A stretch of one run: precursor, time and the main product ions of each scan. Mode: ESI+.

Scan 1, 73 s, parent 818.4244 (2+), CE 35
472.2354=6; 665.9534=13; 680.0534=48; 722.6699=13; 727.8277=7; 736.5179=65; 744.4175=12; 777.5901=15; 778.2536=34; 786.5800=100; 801.1873=14; 994.4138=7; 1065.4564=16; 1066.5409=6; 1164.5603=40; 1165.5681=15; 1221.5345=12; 1358.3698=6

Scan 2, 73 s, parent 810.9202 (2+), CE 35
666.0743=12; 680.1512=51; 722.6416=11; 727.8252=6; 736.5302=100; 737.3978=10; 788.1017=18; 792.8345=4; 793.5128=5; 801.5938=3; 994.3435=3; 1065.4777=8; 1066.4851=4; 1164.5198=16; 1165.4974=7; 1221.5105=7; 1222.6052=3

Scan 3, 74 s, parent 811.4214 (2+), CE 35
665.8085=5; 666.5029=16; 680.2351=54; 680.9746=16; 723.0949=16; 736.5027=40; 737.1257=100; 788.4603=24; 793.5637=11; 801.8170=5; 995.4265=4; 1065.4247=5; 1066.5217=8; 1164.5470=11; 1165.5720=18; 1166.6022=5; 1221.6608=5; 1222.6115=8

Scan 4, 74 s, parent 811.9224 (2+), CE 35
666.2193=7; 666.9638=11; 680.1763=18; 680.9614=41; 723.2188=15; 728.6697=5; 736.7540=38; 737.5121=100; 788.8491=20; 789.5112=6; 794.0088=11; 1066.4609=6; 1067.4105=6; 1164.6219=6; 1165.6115=12; 1166.6068=13; 1222.5725=4; 1223.5515=6

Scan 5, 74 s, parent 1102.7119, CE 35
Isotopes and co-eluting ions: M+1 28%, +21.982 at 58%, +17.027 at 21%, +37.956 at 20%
339.3084=10; 485.3425=17; 486.2990=21; 487.4136=7; 599.4645=5; 607.2808=8; 608.3247=7; 633.4148=5; 647.2485=20; 648.2567=22; 665.2080=65; 666.2441=100; 892.3938=6; 893.4771=9; 971.4055=9; 989.4656=5; 1044.4396=21; 1084.5211=56

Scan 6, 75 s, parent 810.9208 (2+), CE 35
666.0555=16; 680.0328=53; 680.9387=5; 722.5736=12; 736.5630=100; 737.3779=5; 787.8277=10; 788.5277=12; 793.1589=8; 801.6637=4; 994.3710=5; 1065.3740=7; 1066.4915=3; 1164.5063=17; 1165.4918=10; 1221.5686=6; 1222.5308=6

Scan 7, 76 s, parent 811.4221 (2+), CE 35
666.2273=11; 680.2162=42; 680.9454=17; 722.7941=10; 723.4637=7; 728.1242=4; 736.7664=100; 737.4827=35; 788.5379=29; 793.7365=7; 995.4563=4; 1065.5435=5; 1066.5688=7; 1164.4204=7; 1165.5248=20; 1166.5322=4; 1222.6110=9; 1223.5276=5

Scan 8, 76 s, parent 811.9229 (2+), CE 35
666.2343=5; 666.9255=10; 680.2809=25; 680.9901=33; 722.7540=5; 723.5248=8; 737.0905=100; 737.9047=18; 789.0980=21; 793.9034=5; 794.6924=5; 1066.4375=5; 1067.5852=5; 1164.4435=6; 1165.5074=11; 1166.5002=11; 1222.5146=4; 1223.6194=5

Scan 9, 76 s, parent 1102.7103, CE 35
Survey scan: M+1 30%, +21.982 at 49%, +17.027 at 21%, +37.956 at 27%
339.2357=4; 485.2540=17; 486.1768=17; 504.3829=5; 505.4378=4; 607.5761=7; 608.5264=6; 647.3423=23; 648.2603=25; 665.2631=74; 666.3187=100; 746.0969=9; 892.4401=12; 893.4242=9; 971.2622=5; 989.3401=8; 1044.3646=22; 1084.5114=47

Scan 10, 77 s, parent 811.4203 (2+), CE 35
666.1763=13; 667.0536=5; 680.2222=52; 680.9447=19; 722.8122=13; 723.5430=8; 728.2010=8; 736.7697=100; 737.4697=32; 788.5440=23; 793.2245=7; 794.0114=10; 1066.5112=8; 1164.5297=9; 1165.5551=17; 1166.5769=6; 1221.4797=5; 1222.4475=9

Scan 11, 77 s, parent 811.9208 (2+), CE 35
666.9128=12; 679.9579=12; 680.7194=49; 681.4903=11; 723.4436=16; 728.2928=7; 736.5655=26; 737.2912=100; 737.9588=22; 788.9417=23; 793.7386=6; 794.4717=9; 1066.4668=5; 1067.4534=7; 1164.5022=6; 1165.5601=10; 1166.5212=16; 1223.4619=7

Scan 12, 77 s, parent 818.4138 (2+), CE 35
472.1077=11; 666.1644=13; 679.7698=32; 680.4822=29; 722.3287=9; 736.2118=41; 736.9910=46; 744.4924=9; 777.7735=28; 778.5637=30; 786.5313=100; 787.5276=9; 801.1149=14; 994.4663=12; 1065.5454=13; 1164.4625=45; 1165.4420=15; 1221.5531=12

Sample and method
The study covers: Solanum lycopersicum, Solanum peruvianum, Solanum pennellii, Solanum galapagense
Acquired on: LTQ-FT (Thermo Fisher Scientific)
Sample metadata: tissue: fruit; cultivar: LA0716; organism: Solanum pennellii
Project: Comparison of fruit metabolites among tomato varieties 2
